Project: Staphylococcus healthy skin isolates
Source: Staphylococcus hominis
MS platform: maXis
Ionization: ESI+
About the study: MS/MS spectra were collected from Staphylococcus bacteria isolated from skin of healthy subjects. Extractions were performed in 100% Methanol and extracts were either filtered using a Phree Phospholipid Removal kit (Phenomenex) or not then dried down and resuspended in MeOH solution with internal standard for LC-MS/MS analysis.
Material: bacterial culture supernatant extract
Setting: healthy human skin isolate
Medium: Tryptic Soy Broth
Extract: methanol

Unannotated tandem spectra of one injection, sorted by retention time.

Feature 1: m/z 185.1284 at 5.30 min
| m/z | rel. int. |
|---|---|
| 111.115 | 5 |
| 114.955 | 11 |
| 116.996 | 12 |
| 167.144 | 14 |
| 168.128 | 11 |
| 185.132 | 100 |

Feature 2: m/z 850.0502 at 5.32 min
| m/z | rel. int. |
|---|---|
| 227.927 | 7 |
| 228.047 | 6 |
| 230.133 | 5 |
| 234.971 | 6 |
| 247.003 | 6 |
| 276.965 | 6 |
| 319.939 | 5 |
| 329.977 | 7 |
| 339.927 | 5 |
| 341.116 | 5 |
| 348.965 | 6 |
| 408.191 | 5 |
| 437.208 | 5 |
| 456.190 | 6 |
| 459.242 | 5 |
| 460.974 | 5 |
| 482.680 | 5 |
| 504.926 | 5 |
| 523.952 | 5 |
| 543.923 | 8 |
| 544.994 | 7 |
| 563.974 | 13 |
| 611.253 | 5 |
| 675.962 | 6 |
| 676.003 | 9 |
| 678.813 | 4 |
| 695.969 | 5 |
| 745.334 | 4 |
| 788.569 | 5 |
| 807.881 | 7 |
| 807.996 | 100 |
| 808.965 | 7 |
| 809.011 | 18 |
| 809.988 | 8 |
| 810.976 | 6 |
| 850.052 | 23 |

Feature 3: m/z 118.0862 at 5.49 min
| m/z | rel. int. |
|---|---|
| 117.895 | 10 |
| 118.022 | 11 |
| 118.087 | 100 |

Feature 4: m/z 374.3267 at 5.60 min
| m/z | rel. int. |
|---|---|
| 88.939 | 1 |
| 102.057 | 3 |
| 162.998 | 2 |
| 166.088 | 2 |
| 167.086 | 4 |
| 176.059 | 4 |
| 205.098 | 3 |
| 212.089 | 3 |
| 217.092 | 2 |
| 217.139 | 4 |
| 219.126 | 3 |
| 243.132 | 3 |
| 244.163 | 3 |
| 245.161 | 3 |
| 251.236 | 5 |
| 254.047 | 3 |
| 255.228 | 41 |
| 256.175 | 2 |
| 256.234 | 15 |
| 257.181 | 4 |
| 258.176 | 3 |
| 289.106 | 3 |
| 331.113 | 2 |
| 338.790 | 3 |
| 354.270 | 3 |
| 355.043 | 1 |
| 358.735 | 4 |
| 369.092 | 3 |
| 369.293 | 2 |
| 372.151 | 3 |
| 372.207 | 3 |
| 374.327 | 100 |

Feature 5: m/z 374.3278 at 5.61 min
| m/z | rel. int. |
|---|---|
| 120.066 | 14 |
| 168.083 | 13 |
| 185.085 | 5 |
| 191.054 | 13 |
| 224.134 | 4 |
| 225.007 | 14 |
| 233.078 | 14 |
| 233.097 | 13 |
| 244.150 | 9 |
| 244.171 | 13 |
| 245.123 | 9 |
| 251.163 | 4 |
| 253.209 | 8 |
| 255.229 | 100 |
| 256.214 | 15 |
| 256.246 | 9 |
| 336.221 | 16 |
| 338.094 | 11 |
| 340.115 | 12 |
| 362.833 | 15 |
| 374.326 | 98 |

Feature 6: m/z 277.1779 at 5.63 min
| m/z | rel. int. |
|---|---|
| 147.046 | 38 |
| 165.034 | 35 |
| 165.051 | 60 |
| 179.076 | 22 |
| 188.970 | 31 |
| 199.169 | 39 |
| 203.061 | 8 |
| 219.113 | 26 |
| 221.127 | 100 |
| 222.066 | 18 |
| 259.117 | 55 |
| 259.155 | 28 |
| 274.884 | 23 |

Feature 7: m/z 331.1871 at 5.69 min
| m/z | rel. int. |
|---|---|
| 120.072 | 16 |
| 231.046 | 13 |
| 235.090 | 21 |
| 284.034 | 6 |
| 313.098 | 10 |
| 327.145 | 10 |
| 328.817 | 9 |
| 328.913 | 7 |
| 331.186 | 100 |

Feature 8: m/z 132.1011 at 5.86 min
| m/z | rel. int. |
|---|---|
| 86.092 | 27 |
| 132.102 | 100 |

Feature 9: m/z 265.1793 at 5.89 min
| m/z | rel. int. |
|---|---|
| 120.072 | 16 |
| 197.098 | 11 |
| 209.103 | 10 |
| 213.980 | 9 |
| 231.113 | 8 |
| 242.992 | 11 |
| 265.182 | 100 |

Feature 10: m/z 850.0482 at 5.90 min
| m/z | rel. int. |
|---|---|
| 174.978 | 10 |
| 175.971 | 8 |
| 194.000 | 8 |
| 207.198 | 8 |
| 207.996 | 7 |
| 236.958 | 7 |
| 248.920 | 7 |
| 258.974 | 12 |
| 266.115 | 7 |
| 280.144 | 8 |
| 319.935 | 10 |
| 337.940 | 10 |
| 339.944 | 8 |
| 351.164 | 7 |
| 357.958 | 7 |
| 359.945 | 12 |
| 379.009 | 8 |
| 381.064 | 9 |
| 391.922 | 13 |
| 445.137 | 7 |
| 452.932 | 7 |
| 458.252 | 7 |
| 545.271 | 11 |
| 563.961 | 8 |
| 563.995 | 11 |
| 564.311 | 7 |
| 636.960 | 9 |
| 655.992 | 11 |
| 667.414 | 7 |
| 675.997 | 26 |
| 726.068 | 7 |
| 808.001 | 100 |
| 808.839 | 7 |
| 809.006 | 21 |
| 816.787 | 7 |
| 850.047 | 72 |

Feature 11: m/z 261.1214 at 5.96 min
| m/z | rel. int. |
|---|---|
| 98.060 | 57 |
| 107.045 | 22 |
| 168.083 | 24 |
| 170.869 | 4 |
| 181.161 | 17 |
| 188.110 | 17 |
| 219.093 | 13 |
| 261.118 | 100 |

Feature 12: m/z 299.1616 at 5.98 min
| m/z | rel. int. |
|---|---|
| 99.081 | 79 |
| 149.094 | 28 |
| 234.049 | 83 |
| 242.114 | 69 |
| 257.249 | 100 |
| 259.112 | 22 |
| 263.237 | 86 |
| 297.229 | 98 |
